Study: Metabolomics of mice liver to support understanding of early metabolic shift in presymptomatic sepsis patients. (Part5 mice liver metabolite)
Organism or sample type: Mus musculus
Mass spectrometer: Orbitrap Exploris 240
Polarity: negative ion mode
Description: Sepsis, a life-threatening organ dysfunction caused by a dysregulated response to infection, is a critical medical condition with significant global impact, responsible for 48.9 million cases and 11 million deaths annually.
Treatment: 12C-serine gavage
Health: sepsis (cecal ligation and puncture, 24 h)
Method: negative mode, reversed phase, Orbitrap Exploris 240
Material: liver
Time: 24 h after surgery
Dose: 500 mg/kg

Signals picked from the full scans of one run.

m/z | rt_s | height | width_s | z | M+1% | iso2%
597.790 | 688 | 5.9e4 | 26 | - | - | -
133.904 | 688 | 4.4e4 | 207 | - | - | -
147.939 | 688 | 4.3e4 | 51 | - | - | -
340.203 | 689 | 3.8e4 | 12 | - | - | -
324.846 | 689 | 3.4e4 | 4 | - | - | -
327.906 | 689 | 3.2e4 | 11 | - | - | -
297.925 | 690 | 4.5e4 | 11 | - | - | -
474.781 | 690 | 4.1e4 | 7 | - | - | -
218.868 | 690 | 3.5e4 | 18 | - | - | -
553.876 | 690 | 3.5e4 | 11 | - | - | -
464.803 | 690 | 3.4e4 | 25 | - | - | -
214.880 | 690 | 3.3e4 | 8 | - | - | -
790.695 | 690 | 3.3e4 | 15 | - | - | -
250.884 | 690 | 4.6e4 | 32 | - | - | -
154.974 | 690 | 3.6e4 | 7 | - | - | -
84.991 | 690 | 3.0e4 | 12 | - | - | -
454.135 | 691 | 3.3e4 | 7 | - | - | -
228.897 | 691 | 3.1e4 | 11 | - | - | -
102.934 | 691 | 7.5e4 | 11 | - | - | -
156.895 | 691 | 4.5e4 | 26 | - | - | -
190.924 | 691 | 3.3e4 | 10 | - | - | -
251.915 | 692 | 3.8e4 | 9 | - | - | -
314.848 | 692 | 3.8e4 | 14 | - | - | -
342.825 | 692 | 3.7e4 | 7 | - | - | -
147.942 | 692 | 3.4e4 | 7 | - | - | -
290.890 | 692 | 3.4e4 | 17 | - | - | -
756.741 | 692 | 3.1e4 | 5 | - | - | -
184.890 | 693 | 4.0e4 | 68 | - | - | -
134.988 | 693 | 3.4e4 | 5 | - | - | -
394.817 | 693 | 3.2e4 | 7 | - | - | -
462.878 | 694 | 6.1e4 | 5 | - | - | -
198.932 | 694 | 4.5e4 | 48 | - | - | -
498.851 | 694 | 2.9e4 | 5 | - | - | -
348.839 | 695 | 3.9e4 | 11 | - | - | -
178.961 | 695 | 3.8e4 | 13 | - | - | -
271.228 | 695 | 3.6e4 | 6 | - | - | -
264.889 | 695 | 3.1e4 | 7 | - | - | -
678.796 | 695 | 2.9e4 | 7 | - | - | -
327.831 | 695 | 4.1e4 | 34 | - | - | -
136.892 | 695 | 3.3e4 | 6 | - | - | -
202.929 | 695 | 3.3e4 | 16 | - | - | -
744.784 | 695 | 3.1e4 | 4 | - | - | -
483.792 | 695 | 3.0e4 | 10 | - | - | -
778.712 | 695 | 2.9e4 | 10 | - | - | -
223.901 | 696 | 1.5e5 | 15 | - | - | -
241.914 | 696 | 7.5e4 | 3 | - | - | -
131.944 | 696 | 4.2e4 | 40 | - | - | -
344.864 | 696 | 4.0e4 | 13 | - | - | -
312.836 | 696 | 3.9e4 | 6 | - | - | -
330.899 | 696 | 3.5e4 | 4 | - | - | -
191.946 | 696 | 3.3e4 | 16 | - | - | -
142.929 | 696 | 3.2e4 | 6 | - | - | -
235.827 | 696 | 3.1e4 | 9 | - | - | -
280.869 | 697 | 2.9e4 | 10 | - | - | -
204.974 | 697 | 2.8e4 | 12 | - | - | -
417.849 | 697 | 3.8e4 | 14 | - | - | -
236.920 | 697 | 2.9e4 | 14 | - | - | -
426.829 | 698 | 3.5e4 | 16 | - | - | -
667.704 | 698 | 3.3e4 | 34 | - | - | -
328.891 | 698 | 3.0e4 | 23 | - | - | -
260.902 | 698 | 3.0e4 | 9 | - | - | -
209.919 | 699 | 4.2e4 | 11 | - | - | -
541.824 | 699 | 4.1e4 | 15 | - | - | -
522.777 | 699 | 3.7e4 | 4 | - | - | -
539.826 | 699 | 3.1e4 | 7 | - | - | -
119.033 | 699 | 3.0e4 | 6 | - | - | -
306.908 | 699 | 2.8e4 | 6 | - | - | -
793.691 | 699 | 4.8e4 | 13 | - | - | -
333.865 | 699 | 3.0e4 | 9 | - | - | -
339.233 | 700 | 4.9e4 | 4 | - | - | -
474.781 | 700 | 3.6e4 | 20 | - | - | -
276.896 | 700 | 3.2e4 | 8 | - | - | -
481.792 | 701 | 3.3e4 | 5 | - | - | -
102.933 | 701 | 7.1e4 | 5 | - | - | -
261.881 | 701 | 3.0e4 | 14 | - | - | -
320.834 | 701 | 2.9e4 | 7 | - | - | -
182.902 | 702 | 4.3e4 | 84 | - | - | -
319.890 | 702 | 3.6e4 | 5 | - | - | -
325.907 | 702 | 3.5e4 | 14 | - | - | -
309.857 | 703 | 4.5e4 | 101 | - | - | -
288.936 | 703 | 4.0e4 | 55 | - | - | -
455.787 | 703 | 3.8e4 | 11 | - | - | -
460.894 | 703 | 3.5e4 | 4 | - | - | -
327.906 | 703 | 3.5e4 | 13 | - | - | -
417.850 | 703 | 2.8e4 | 4 | - | - | -
680.058 | 704 | 9.9e4 | 5 | 1 | 49 | 34
670.029 | 704 | 5.2e4 | 4 | - | - | -
486.786 | 704 | 5.0e4 | 132 | - | - | -
672.028 | 704 | 4.8e4 | 3 | - | - | -
212.921 | 704 | 4.7e4 | 13 | - | - | -
214.880 | 704 | 3.1e4 | 7 | - | - | -
146.942 | 704 | 2.9e4 | 7 | - | - | -
544.819 | 705 | 3.6e4 | 18 | - | - | -
250.884 | 705 | 3.5e4 | 23 | - | - | -
257.920 | 705 | 3.4e4 | 14 | - | - | -
350.858 | 705 | 6.9e4 | 5 | - | - | -
263.866 | 705 | 5.3e4 | 39 | - | - | -
550.799 | 705 | 4.5e4 | 57 | - | - | -
519.778 | 705 | 4.3e4 | 32 | - | - | -
342.825 | 705 | 3.9e4 | 3 | - | - | -
306.908 | 705 | 3.8e4 | 5 | - | - | -
244.884 | 705 | 3.1e4 | 6 | - | - | -
355.849 | 705 | 3.1e4 | 25 | - | - | -
339.858 | 705 | 2.9e4 | 3 | - | - | -
145.924 | 706 | 4.2e4 | 5 | - | - | -
308.864 | 706 | 4.1e4 | 39 | - | - | -
556.720 | 706 | 3.8e4 | 20 | - | - | -
657.717 | 706 | 3.0e4 | 4 | - | - | -
251.914 | 707 | 3.6e4 | 7 | - | - | -
507.835 | 707 | 3.1e4 | 4 | - | - | -
221.842 | 707 | 3.3e4 | 22 | - | - | -
344.864 | 707 | 3.2e4 | 6 | - | - | -
306.859 | 707 | 2.9e4 | 9 | - | - | -
418.846 | 708 | 4.2e4 | 14 | - | - | -
246.908 | 708 | 3.1e4 | 5 | - | - | -
172.894 | 709 | 3.7e4 | 8 | - | - | -
786.673 | 709 | 3.2e4 | 5 | - | - | -
223.902 | 709 | 1.4e5 | 12 | - | - | -
119.033 | 709 | 3.3e4 | 9 | - | - | -
437.814 | 709 | 3.1e4 | 7 | - | - | -
619.767 | 710 | 5.0e4 | 27 | - | - | -
165.894 | 710 | 3.9e4 | 6 | - | - | -
748.725 | 710 | 3.8e4 | 16 | - | - | -
507.876 | 710 | 3.7e4 | 23 | - | - | -
248.922 | 710 | 3.6e4 | 70 | - | - | -
159.887 | 710 | 3.6e4 | 45 | - | - | -
468.816 | 710 | 3.0e4 | 3 | - | - | -
553.877 | 711 | 4.2e4 | 44 | - | - | -
672.781 | 711 | 3.4e4 | 9 | - | - | -
100.953 | 711 | 3.0e4 | 7 | - | - | -
102.934 | 711 | 7.4e4 | 8 | - | - | -
597.790 | 711 | 7.2e4 | 17 | - | - | -
204.018 | 711 | 5.2e4 | 191 | - | - | -
598.855 | 711 | 4.6e4 | 25 | - | - | -
266.896 | 711 | 4.5e4 | 12 | - | - | -
191.946 | 711 | 3.3e4 | 13 | - | - | -
526.810 | 711 | 3.3e4 | 3 | - | - | -
209.928 | 711 | 3.3e4 | 14 | - | - | -
450.843 | 711 | 3.2e4 | 20 | - | - | -
464.803 | 712 | 3.1e4 | 30 | - | - | -
535.807 | 713 | 3.2e4 | 7 | - | - | -
131.944 | 713 | 3.1e4 | 5 | - | - | -
432.182 | 713 | 2.9e4 | 7 | - | - | -
517.780 | 713 | 3.2e4 | 20 | - | - | -
146.942 | 713 | 3.0e4 | 9 | - | - | -
579.814 | 714 | 3.1e4 | 5 | - | - | -
192.890 | 714 | 3.0e4 | 13 | - | - | -
536.212 | 714 | 3.0e4 | 5 | - | - | -
477.778 | 714 | 3.0e4 | 5 | - | - | -
679.705 | 714 | 2.9e4 | 7 | - | - | -
147.942 | 715 | 4.0e4 | 32 | - | - | -
583.811 | 715 | 3.8e4 | 9 | - | - | -
494.816 | 715 | 3.5e4 | 5 | - | - | -
594.838 | 715 | 3.2e4 | 14 | - | - | -
134.895 | 716 | 9.8e4 | 3 | - | - | -
83.931 | 716 | 5.8e4 | 23 | - | - | -
304.915 | 716 | 4.8e4 | 15 | - | - | -
271.874 | 716 | 4.7e4 | 130 | - | - | -
235.827 | 716 | 4.7e4 | 8 | - | - | -
624.755 | 716 | 3.9e4 | 32 | - | - | -
186.934 | 716 | 3.7e4 | 79 | - | - | -
319.890 | 716 | 2.9e4 | 10 | - | - | -
342.825 | 716 | 2.9e4 | 7 | - | - | -
186.904 | 717 | 1.3e5 | 8 | - | - | -
127.942 | 717 | 6.7e4 | 6 | - | - | -
305.870 | 717 | 4.3e4 | 120 | - | - | -
552.795 | 717 | 4.1e4 | 11 | - | - | -
171.947 | 717 | 4.0e4 | 26 | - | - | -
582.881 | 717 | 3.8e4 | 14 | - | - | -
201.867 | 717 | 3.8e4 | 8 | - | - | -
335.881 | 717 | 3.7e4 | 7 | - | - | -
669.749 | 717 | 3.3e4 | 10 | - | - | -
204.974 | 717 | 2.9e4 | 5 | - | - | -
724.703 | 717 | 8.3e4 | 42 | - | - | -
246.908 | 717 | 3.7e4 | 16 | - | - | -
157.863 | 717 | 3.5e4 | 10 | - | - | -
306.925 | 717 | 3.3e4 | 4 | - | - | -
130.984 | 717 | 2.9e4 | 7 | - | - | -
390.873 | 718 | 4.6e4 | 105 | - | - | -
667.704 | 718 | 4.0e4 | 8 | - | - | -
417.848 | 718 | 3.8e4 | 9 | - | - | -
117.000 | 718 | 3.5e4 | 5 | - | - | -
191.937 | 718 | 3.0e4 | 16 | - | - | -
102.934 | 718 | 7.9e4 | 11 | - | - | -
191.932 | 718 | 4.9e4 | 51 | - | - | -
579.813 | 718 | 4.3e4 | 13 | - | - | -
288.936 | 718 | 3.8e4 | 14 | - | - | -
274.960 | 718 | 3.5e4 | 16 | - | - | -
325.907 | 718 | 3.3e4 | 11 | - | - | -
187.936 | 718 | 2.9e4 | 9 | - | - | -
166.994 | 719 | 3.7e4 | 43 | - | - | -
199.887 | 719 | 3.2e4 | 7 | - | - | -
100.953 | 719 | 3.1e4 | 3 | - | - | -
172.894 | 720 | 4.4e4 | 25 | - | - | -
244.884 | 720 | 3.6e4 | 17 | - | - | -
539.826 | 720 | 3.5e4 | 5 | - | - | -
212.921 | 720 | 7.1e4 | 15 | - | - | -
251.938 | 720 | 5.0e4 | 146 | - | - | -
147.939 | 720 | 3.5e4 | 24 | - | - | -
203.074 | 720 | 3.1e4 | 9 | - | - | -
